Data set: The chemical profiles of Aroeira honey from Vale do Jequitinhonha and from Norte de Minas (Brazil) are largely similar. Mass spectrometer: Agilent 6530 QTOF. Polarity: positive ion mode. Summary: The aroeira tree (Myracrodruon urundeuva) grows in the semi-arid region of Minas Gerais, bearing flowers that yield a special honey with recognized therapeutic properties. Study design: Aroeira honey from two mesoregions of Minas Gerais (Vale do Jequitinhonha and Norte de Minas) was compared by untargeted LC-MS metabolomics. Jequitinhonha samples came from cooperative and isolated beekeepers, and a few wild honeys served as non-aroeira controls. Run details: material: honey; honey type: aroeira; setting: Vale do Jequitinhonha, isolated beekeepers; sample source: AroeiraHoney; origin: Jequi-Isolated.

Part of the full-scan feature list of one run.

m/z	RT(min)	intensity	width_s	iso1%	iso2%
335.095	2.59	6.5e3	4	-	-
160.097	2.60	7.7e4	3	10	-
114.092	2.60	2.2e4	3	9	-
851.265	2.60	1.3e4	8	-	-
148.096	2.60	8.2e3	3	-	-
142.087	2.60	6.5e3	3	-	-
691.206	2.60	5.3e3	12	-	-
118.087	2.61	2.1e5	4	6	1
458.188	2.62	8.0e3	4	-	-
620.241	2.63	2.9e5	3	23	6
116.071	2.63	1.9e5	4	5	-
709.199	2.63	7.1e3	8	33	17
1028.319	2.64	1.8e4	5	82	-
1036.306	2.64	1.2e4	5	83	-
782.293	2.64	5.4e3	4	34	-
1280.401	2.64	5.2e3	5	89	-
776.235	2.65	3.9e4	7	56	-
784.221	2.65	1.2e4	7	79	-
1031.326	2.65	8.6e3	5	40	22
768.245	2.65	6.9e3	7	87	-
1020.329	2.65	6.9e3	6	83	-
527.160	2.66	4.0e5	9	19	5
543.133	2.66	2.1e4	10	21	14
296.126	2.66	8.7e3	6	22	-
1109.345	2.66	7.9e3	4	91	-
689.212	2.66	4.9e4	10	26	-
524.151	2.66	3.2e4	9	45	-
381.080	2.66	2.9e4	8	-	-
695.208	2.66	1.1e4	5	61	-
532.137	2.66	6.8e3	10	40	-
547.146	2.66	5.9e3	10	24	20
865.250	2.66	5.5e3	4	58	-
365.107	2.67	6.0e5	13	13	3
349.112	2.67	1.2e4	3	15	-
857.261	2.67	1.2e4	4	63	-
353.092	2.67	7.8e3	7	41	-
516.162	2.67	5.6e3	9	53	-
497.148	2.68	2.1e4	3	19	11
335.096	2.68	1.4e4	5	-	-
349.111	2.68	1.2e4	8	15	-
605.177	2.68	9.6e3	4	57	-
525.151	2.68	6.8e3	6	26	-
409.133	2.68	5.1e3	4	-	-
174.113	2.69	7.2e4	3	10	-
216.124	2.69	1.1e4	4	-	-
234.135	2.69	6.2e3	3	-	-
168.066	2.70	2.5e4	3	10	-
559.097	2.70	8.3e3	5	25	-
360.159	2.70	7.4e3	5	-	-
435.135	2.70	5.3e3	7	42	-
451.110	2.70	5.3e3	5	37	27
138.056	2.71	6.8e5	3	7	1
272.066	2.71	3.3e4	9	22	-
443.124	2.71	3.2e4	7	37	-
160.037	2.71	1.1e4	3	-	-
214.108	2.71	9.7e3	9	-	-
277.001	2.71	6.6e3	10	-	-
260.114	2.71	3.1e5	8	12	-
278.124	2.71	9.1e4	8	14	3
162.113	2.71	5.9e4	4	10	-
362.098	2.71	2.6e4	8	29	-
128.071	2.71	1.7e4	11	10	-
232.121	2.71	1.3e4	9	-	-
116.047	2.71	5.5e3	4	-	-
130.087	2.72	3.7e4	6	7	-
281.072	2.72	1.5e4	9	22	-
242.103	2.72	1.4e4	9	15	-
300.106	2.72	9.4e3	7	16	-
182.034	2.73	7.7e3	19	21	-
385.093	2.73	7.0e3	17	-	-
707.222	2.73	6.3e3	8	36	-
349.072	2.73	5.7e3	21	22	-
191.039	2.74	1.9e4	14	-	-
110.976	2.74	1.2e4	31	-	-
157.008	2.74	7.4e3	24	13	-
158.997	2.74	7.0e3	27	-	-
203.053	2.75	5.1e4	29	9	-
200.044	2.75	9.7e3	18	-	-
186.969	2.75	7.3e3	23	-	-
259.040	2.75	6.5e3	17	17	-
216.980	2.75	5.8e3	20	-	-
170.997	2.76	8.9e3	23	-	-
292.140	2.80	1.8e4	11	17	-
310.150	2.80	1.1e4	10	-	-
112.051	2.81	8.2e3	5	-	-
139.040	2.81	5.9e3	5	-	-
296.076	2.82	8.9e3	6	21	-
233.064	2.82	7.7e4	6	9	3
111.045	2.82	1.4e4	6	-	-
115.039	2.82	9.4e3	15	-	-
206.045	2.82	7.2e3	6	16	-
189.008	2.82	6.0e3	9	-	-
230.055	2.82	5.4e3	5	-	-
215.049	2.83	7.3e3	7	-	-
395.116	2.86	3.4e4	7	16	-
363.090	2.88	2.2e4	7	16	-
440.177	2.88	6.4e3	12	26	-
379.122	2.89	3.7e4	17	16	-
236.150	2.90	8.2e3	7	14	-
108.045	2.90	8.2e3	8	-	-
291.106	2.93	9.3e3	11	16	-
347.096	2.93	4.0e4	12	15	-
144.102	2.94	4.1e4	5	10	-
345.080	2.96	1.0e4	7	17	-
305.084	2.98	7.0e3	14	-	-
335.095	2.99	1.4e4	5	15	-
217.069	2.99	8.3e3	14	12	-
435.058	2.99	5.7e3	24	-	-
118.087	3.01	1.1e4	5	-	-
317.086	3.02	6.8e3	9	13	-
321.117	3.03	8.5e3	5	-	-
317.121	3.04	1.7e4	5	15	-
172.097	3.04	5.4e3	6	-	-
144.066	3.06	6.0e3	4	-	-
106.065	3.07	5.6e3	3	-	-
130.087	3.09	1.6e4	5	7	-
407.116	3.09	6.4e3	6	22	-
136.062	3.11	8.4e4	5	7	-
119.035	3.12	1.1e4	4	9	-
245.064	3.13	9.0e3	4	18	-
216.124	3.14	1.7e4	10	15	-
302.123	3.14	9.5e3	6	19	-
234.136	3.14	7.1e3	8	18	-
262.129	3.15	1.8e5	9	12	2
280.140	3.15	2.9e4	9	14	4
244.119	3.15	1.4e4	9	14	-
275.074	3.15	9.8e3	12	12	-
123.056	3.17	9.1e3	4	-	-
106.066	3.17	5.4e3	22	-	-
124.040	3.20	6.1e3	4	-	-
152.071	3.21	6.3e3	5	-	-
144.102	3.27	1.9e4	4	9	-
156.102	3.30	6.9e3	4	18	-
261.095	3.32	6.1e3	4	-	-
259.080	3.33	5.4e3	4	-	-
245.064	3.35	1.7e4	4	9	-
217.070	3.35	5.4e3	5	-	-
165.066	3.36	5.3e3	3	-	-
128.071	3.36	8.1e4	3	6	-
124.039	3.37	9.6e3	3	-	-
442.192	3.37	6.1e3	4	22	-
238.071	3.38	2.4e4	3	11	-
130.050	3.38	1.6e4	3	-	-
256.082	3.38	1.5e4	3	-	-
274.093	3.38	1.3e4	3	-	-
303.069	3.38	1.3e4	3	11	-
383.145	3.38	1.3e4	2	-	-
407.116	3.38	1.2e4	3	17	-
218.139	3.38	1.2e4	3	14	-
290.161	3.38	6.9e3	3	12	-
110.061	3.38	6.6e3	2	-	-
226.072	3.38	6.6e3	3	-	-
399.140	3.38	6.5e3	3	31	-
437.127	3.38	6.2e3	2	15	-
314.085	3.39	6.1e4	3	15	-
363.091	3.39	7.6e3	5	-	-
338.124	3.40	3.9e4	4	18	-
329.085	3.41	2.0e4	6	15	-
116.071	3.46	7.2e3	5	-	-
314.085	3.68	6.3e3	10	18	-
338.124	3.91	2.1e4	21	-	-
130.050	3.92	5.0e3	7	-	-
118.920	4.11	6.8e3	191	-	-
121.051	4.18	1.0e4	83	-	-
136.062	4.33	3.9e4	11	-	-
268.105	4.33	2.3e4	11	14	-
116.977	4.39	5.5e3	109	-	-
136.931	4.61	9.1e3	191	-	-
268.105	4.67	2.9e4	7	15	-
136.062	4.68	5.0e4	8	8	-
326.124	4.82	4.9e4	25	17	4
121.061	4.83	1.2e4	9	13	-
344.134	4.85	2.0e4	25	-	-
146.060	4.88	3.8e4	8	10	-
282.134	4.98	8.6e3	31	19	-
182.081	5.00	6.9e3	8	-	-
136.076	5.01	1.1e5	7	10	1
165.055	5.01	3.1e4	7	10	-
119.049	5.01	2.7e4	8	14	-
329.084	5.01	5.1e3	10	-	-
123.044	5.02	6.6e4	8	11	1
147.044	5.02	1.6e4	7	-	-
300.145	5.04	6.0e3	28	-	-
276.144	5.13	3.7e4	36	15	-
294.155	5.16	9.7e3	35	-	-
146.060	5.43	5.8e4	6	11	-
338.124	5.48	1.9e4	10	18	6
301.141	5.51	2.7e4	134	-	-
121.051	5.53	9.5e3	32	-	-
302.145	5.53	5.0e3	113	24	-
383.145	5.54	1.4e4	7	20	-
152.057	5.55	9.5e3	7	10	-
137.046	5.55	7.0e3	6	-	-
121.064	5.63	5.7e4	5	11	-
103.054	5.63	5.3e3	5	-	-
146.060	5.69	8.8e3	5	14	-
174.055	5.73	3.8e4	5	14	-
140.070	5.85	5.8e3	4	14	-
339.155	5.91	6.2e3	5	23	-
160.076	5.93	1.3e4	5	13	-
121.051	6.07	9.9e3	47	-	-
173.071	6.21	6.8e3	4	-	-
246.112	6.25	5.4e3	5	-	-
310.129	6.26	1.2e5	5	-	-
292.118	6.26	3.9e4	5	16	3
350.121	6.26	9.2e3	6	-	-
160.076	6.28	6.1e4	4	14	-
130.065	6.28	5.2e3	6	-	-
409.197	6.37	1.8e4	4	22	6
311.074	6.38	5.7e3	5	16	-
372.103	6.53	5.5e3	13	24	-
693.218	6.53	5.3e3	11	-	-
208.097	6.54	5.9e3	13	17	-
178.086	6.55	2.0e4	11	14	-
161.068	6.55	1.1e4	14	-	-
310.131	6.56	1.2e6	16	24	3
328.140	6.56	4.1e5	14	16	-
292.118	6.56	8.4e4	14	18	-
264.123	6.56	6.8e4	14	15	-
282.134	6.56	2.6e4	13	-	-
246.112	6.56	6.1e3	13	23	-
132.080	6.57	1.6e4	12	12	-
472.181	6.60	2.5e4	10	25	7
350.121	6.61	2.5e5	11	18	3
490.192	6.61	7.4e4	9	23	6
121.084	6.62	4.6e5	5	4	-
107.049	6.62	2.1e5	5	9	-
166.086	6.62	1.2e5	6	11	1
512.174	6.62	2.8e4	7	26	7
149.059	6.62	2.8e4	5	11	-
105.070	6.62	2.6e4	6	-	-
119.073	6.62	2.4e4	5	-	-
531.165	6.62	9.8e3	5	28	8
534.190	6.62	8.2e3	5	35	11
210.050	6.62	5.9e3	5	14	-
102.046	6.62	5.4e3	6	-	-
120.088	6.63	1.2e6	4	-	-
103.054	6.63	5.4e5	5	10	-
131.049	6.63	1.1e5	5	10	1
105.045	6.63	1.7e4	5	-	-
366.094	6.63	1.6e4	11	19	10
118.065	6.63	1.4e4	5	-	-
369.112	6.63	1.3e4	4	24	-
204.033	6.63	9.1e3	7	-	-
148.076	6.63	5.5e3	5	-	-
302.113	6.69	1.1e4	3	19	-
320.123	6.69	7.3e3	4	-	-
242.100	6.73	5.9e3	4	-	-
189.066	6.75	8.9e3	4	-	-
389.178	6.77	9.6e3	4	18	-
446.202	6.78	1.2e4	5	33	7
302.114	6.84	5.9e4	4	17	-
320.124	6.84	3.2e4	4	21	5
110.071	6.84	8.5e3	4	9	-
160.076	6.87	1.9e4	7	11	-
132.044	6.87	5.2e3	8	-	-
130.065	6.87	1.5e4	5	14	-
191.118	6.87	1.5e4	4	16	-
173.107	6.87	9.1e3	4	-	-
266.139	6.89	9.3e4	5	15	3
367.150	6.89	1.0e4	4	26	5
280.118	6.89	1.0e4	7	19	-
284.149	6.90	3.9e4	5	16	2
217.105	6.90	6.5e3	19	-	-
105.070	6.90	6.3e3	6	-	-
136.076	6.92	5.7e3	5	-	-
389.178	6.96	1.8e4	4	20	-
175.086	7.01	7.2e3	13	16	-
326.159	7.04	6.0e3	4	22	-
446.202	7.09	8.0e3	15	27	-
289.154	7.09	5.6e3	4	17	-
178.086	7.10	9.6e3	6	17	-
105.070	7.14	3.9e5	4	9	1
122.096	7.14	3.3e4	6	12	-
103.054	7.14	2.6e4	4	13	-
285.153	7.18	1.8e4	20	-	-
266.139	7.20	2.5e5	19	15	-
284.149	7.20	1.1e5	19	-	-
242.944	7.21	5.8e3	571	-	-
173.107	7.24	1.0e4	5	16	-
132.081	7.24	5.3e3	8	-	-
227.125	7.25	1.3e4	5	11	-
118.920	7.25	5.6e3	129	-	-
148.076	7.28	7.9e3	4	-	-
160.075	7.31	1.7e4	4	14	-
191.118	7.31	1.0e4	4	-	-
125.040	7.33	2.2e4	4	8	-
170.081	7.33	7.5e3	4	15	-
138.071	7.34	1.8e5	4	9	-
118.065	7.34	1.3e4	5	11	-
184.077	7.34	6.4e3	4	14	-
121.046	7.35	1.7e4	5	12	-
136.931	7.38	7.6e3	132	-	-
190.086	7.39	5.7e3	31	-	-
395.182	7.46	9.1e3	4	24	-
159.066	7.46	7.0e3	4	-	-
216.102	7.47	3.9e4	4	20	3
158.060	7.47	2.3e4	4	-	-
130.065	7.47	1.3e4	9	13	-
176.107	7.47	6.4e3	5	18	-
220.133	7.55	1.1e4	4	19	-
529.153	7.57	2.8e4	4	20	6
121.063	7.57	1.0e4	5	11	-
121.051	7.58	8.4e3	22	-	-
367.100	7.58	5.5e3	5	-	-
520.203	7.58	7.3e3	9	31	8
136.075	7.61	6.2e3	4	-	-
381.144	7.68	5.5e3	99	-	-
340.140	7.70	1.4e5	10	17	3
358.150	7.70	7.1e4	10	20	-
294.134	7.70	5.8e3	10	-	-
380.132	7.71	8.8e3	8	-	-
322.129	7.72	6.1e3	10	-	-
367.101	7.72	5.7e3	11	18	-
121.064	7.72	5.4e3	5	-	-
220.133	7.73	3.3e4	7	16	2
105.070	7.73	1.4e4	6	-	-
238.144	7.73	8.8e3	5	19	-
529.152	7.76	5.9e3	4	26	-
261.131	7.77	2.3e4	10	13	5
360.106	7.79	1.3e4	5	21	4
247.107	7.81	5.2e3	5	-	-
227.126	7.85	8.2e3	5	13	-
118.065	7.86	1.1e4	4	11	-
157.076	7.86	7.3e3	4	-	-
479.167	7.94	5.9e3	4	26	-
118.041	7.95	5.4e3	5	-	-
137.060	7.96	3.3e5	4	9	1
150.091	7.96	3.2e5	4	10	1
179.070	7.96	1.9e5	4	11	1
133.065	7.96	1.0e5	4	11	-
135.079	7.96	5.0e4	4	10	-
161.060	7.96	4.2e4	4	12	-
121.064	7.96	2.1e4	4	9	-
118.065	7.96	1.7e4	5	-	-
105.070	7.96	1.5e4	4	-	-
119.072	7.96	8.7e3	4	-	-
123.080	7.96	7.1e3	4	-	-
501.158	7.96	5.2e3	3	20	-
109.065	7.97	5.8e4	4	10	-
196.097	7.97	2.1e4	4	14	-
151.075	7.97	1.0e4	5	-	-
360.106	7.97	6.3e3	5	26	-
103.054	7.97	6.0e3	5	-	-
118.042	7.97	5.4e3	7	-	-
337.140	7.98	7.3e3	20	-	-
323.161	7.99	5.7e3	4	-	-
529.153	8.03	1.9e4	4	24	8
272.092	8.03	7.3e3	4	19	-
367.100	8.06	9.7e3	8	19	-
192.102	8.08	6.7e3	4	22	-
132.080	8.10	7.3e3	5	-	-
132.044	8.11	6.7e3	5	-	-
245.099	8.12	6.2e3	12	-	-
331.129	8.13	7.5e3	4	27	-
105.070	8.16	6.8e3	7	-	-
121.051	8.17	9.1e3	33	-	-
371.168	8.22	5.3e3	4	18	-
347.123	8.22	5.2e3	5	22	-
389.178	8.23	6.7e3	5	21	-
367.150	8.26	2.3e4	7	20	6
349.139	8.28	2.1e4	7	-	-
299.103	8.28	4.4e4	4	20	-
114.091	8.28	1.5e4	5	-	-
144.080	8.32	7.5e3	12	-	-
323.160	8.33	3.1e4	13	19	3
265.109	8.35	1.5e4	4	26	-
345.145	8.37	6.6e3	4	27	-
232.133	8.37	5.5e3	135	-	-
463.171	8.38	5.6e3	6	26	-
355.186	8.41	5.1e3	4	24	-
305.155	8.42	4.0e4	6	16	-
227.125	8.43	1.3e4	4	14	4
190.123	8.45	5.3e3	4	-	-
371.168	8.48	8.7e3	5	22	-
317.113	8.49	2.2e4	6	23	-
319.129	8.49	4.3e4	4	18	-
389.178	8.49	6.6e3	4	-	-
299.103	8.51	2.1e4	4	25	-
333.105	8.52	5.9e3	28	-	-
169.076	8.55	5.5e3	4	-	-
479.166	8.57	5.1e3	4	35	18
144.081	8.58	1.4e5	5	11	-
159.092	8.59	3.4e4	4	12	-
118.065	8.59	3.0e4	4	9	-
170.060	8.59	2.1e4	4	12	-
130.065	8.59	1.3e4	4	12	-
345.145	8.59	1.2e4	4	21	-
115.054	8.59	5.3e3	4	-	-
188.071	8.60	3.6e5	4	12	1
146.060	8.60	9.5e4	4	11	1
132.081	8.60	3.3e4	4	12	-
143.073	8.60	2.0e4	4	-	-
142.065	8.60	8.7e3	4	-	-
205.097	8.60	8.2e3	4	14	-
190.122	8.60	6.7e3	4	17	-
117.062	8.60	6.4e3	3	-	-
289.119	8.60	6.1e3	7	26	-
120.081	8.61	7.8e3	4	-	-
373.182	8.61	5.3e3	4	18	-
